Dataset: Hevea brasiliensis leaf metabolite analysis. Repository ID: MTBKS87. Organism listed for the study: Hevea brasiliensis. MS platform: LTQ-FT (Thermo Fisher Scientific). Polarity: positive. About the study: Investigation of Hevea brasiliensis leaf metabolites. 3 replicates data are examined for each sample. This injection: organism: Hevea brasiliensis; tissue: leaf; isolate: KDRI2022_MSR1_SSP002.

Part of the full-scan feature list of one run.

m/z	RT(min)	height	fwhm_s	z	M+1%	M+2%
409.183	25.37	3.6e4	7	1	18	-
393.079	25.40	7.4e4	15	1	17	-
388.124	25.40	7.1e4	10	1	10	-
235.181	25.42	7.1e4	6	-	-	-
309.998	25.45	4.8e4	37	-	-	-
469.168	25.47	7.9e4	10	1	23	-
380.032	25.47	4.8e4	15	-	-	-
561.194	25.54	9.3e4	10	1	23	-
395.131	25.54	4.7e4	10	1	15	-
390.176	25.54	4.0e4	10	1	21	-
521.202	25.54	3.7e4	9	1	29	-
556.239	25.57	6.9e4	9	1	28	-
308.001	25.59	4.7e4	50	1	21	-
235.181	25.72	6.4e4	6	-	-	-
591.205	25.77	5.3e4	10	1	25	-
387.201	25.87	4.4e4	6	-	-	-
409.183	25.92	1.0e5	9	1	23	-
451.124	25.94	9.7e4	12	1	20	-
404.228	25.94	5.7e4	7	1	20	-
387.201	25.94	5.2e4	7	1	29	-
473.106	25.94	4.3e4	8	1	21	-
235.181	26.01	1.0e5	63	-	-	-
561.194	26.01	8.8e4	11	1	22	-
404.155	26.01	6.1e4	10	1	11	-
556.239	26.01	6.0e4	11	1	31	-
591.205	26.01	4.6e4	11	-	-	-
521.202	26.01	3.7e4	10	1	28	-
409.111	26.08	1.3e5	10	-	-	-
405.173	26.18	1.1e5	11	1	12	-
400.218	26.18	6.1e4	13	1	19	-
339.107	26.18	4.6e4	7	-	-	-
463.215	26.18	4.0e4	11	1	18	-
339.108	26.22	4.0e4	9	1	36	-
591.205	26.49	4.4e4	10	1	25	-
380.032	26.49	4.4e4	42	-	-	-
731.162	26.49	3.9e4	10	1	32	12
235.181	26.59	8.0e4	6	-	-	-
378.035	26.71	1.5e5	314	1	14	32
455.249	26.83	4.8e4	13	1	19	-
579.150	26.86	3.8e4	13	1	28	-
